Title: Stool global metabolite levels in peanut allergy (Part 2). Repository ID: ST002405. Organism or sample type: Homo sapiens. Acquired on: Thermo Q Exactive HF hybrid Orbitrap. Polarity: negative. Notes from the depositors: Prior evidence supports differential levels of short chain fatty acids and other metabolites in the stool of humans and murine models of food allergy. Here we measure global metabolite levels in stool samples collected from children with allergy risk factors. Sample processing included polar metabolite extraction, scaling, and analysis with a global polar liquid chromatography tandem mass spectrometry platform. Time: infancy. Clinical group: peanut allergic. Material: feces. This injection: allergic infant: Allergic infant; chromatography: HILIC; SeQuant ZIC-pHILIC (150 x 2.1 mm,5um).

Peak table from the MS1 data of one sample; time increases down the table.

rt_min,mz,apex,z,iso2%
9.70,422.1413,5.2e4,-,-
9.70,241.0940,5.1e4,-,-
9.70,103.9979,5.0e4,-,-
9.70,91.0386,5.0e4,-,-
9.70,86.0361,4.8e4,-,-
9.70,431.1421,4.2e4,-,-
9.73,220.0823,2.7e5,-,-
9.73,185.0562,1.9e5,-,-
9.73,288.1143,1.3e5,2,-
9.73,332.1462,1.0e5,1,-
9.73,458.1525,8.9e4,-,-
9.73,396.1510,6.2e4,-,-
9.73,96.9764,6.1e4,-,-
9.73,207.0382,5.5e4,-,-
9.73,375.1406,5.4e4,-,-
9.73,417.1260,5.3e4,-,-
9.73,189.0511,5.3e4,-,-
9.73,89.0385,4.9e4,-,-
9.73,261.1091,4.8e4,-,-
9.75,186.0402,2.3e5,-,-
9.75,167.0205,2.1e5,-,-
9.75,173.0814,1.8e5,1,-
9.75,577.2366,1.8e5,1,-
9.75,197.0563,1.3e5,-,-
9.75,264.0600,1.3e5,-,-
9.75,412.2197,1.0e5,1,-
9.75,196.0723,8.4e4,-,-
9.75,536.1924,6.7e4,-,-
9.75,326.0875,6.1e4,-,-
9.75,485.1635,4.5e4,-,-
9.78,393.0938,1.9e5,1,-
9.78,356.1356,1.4e5,-,-
9.78,128.0346,1.3e5,-,-
9.78,152.9952,1.1e5,-,-
9.78,499.2162,1.0e5,1,-
9.78,237.0490,8.8e4,-,-
9.78,242.0090,7.6e4,-,-
9.78,215.0092,6.8e4,-,-
9.78,249.1042,6.2e4,-,-
9.78,597.2169,6.0e4,-,-
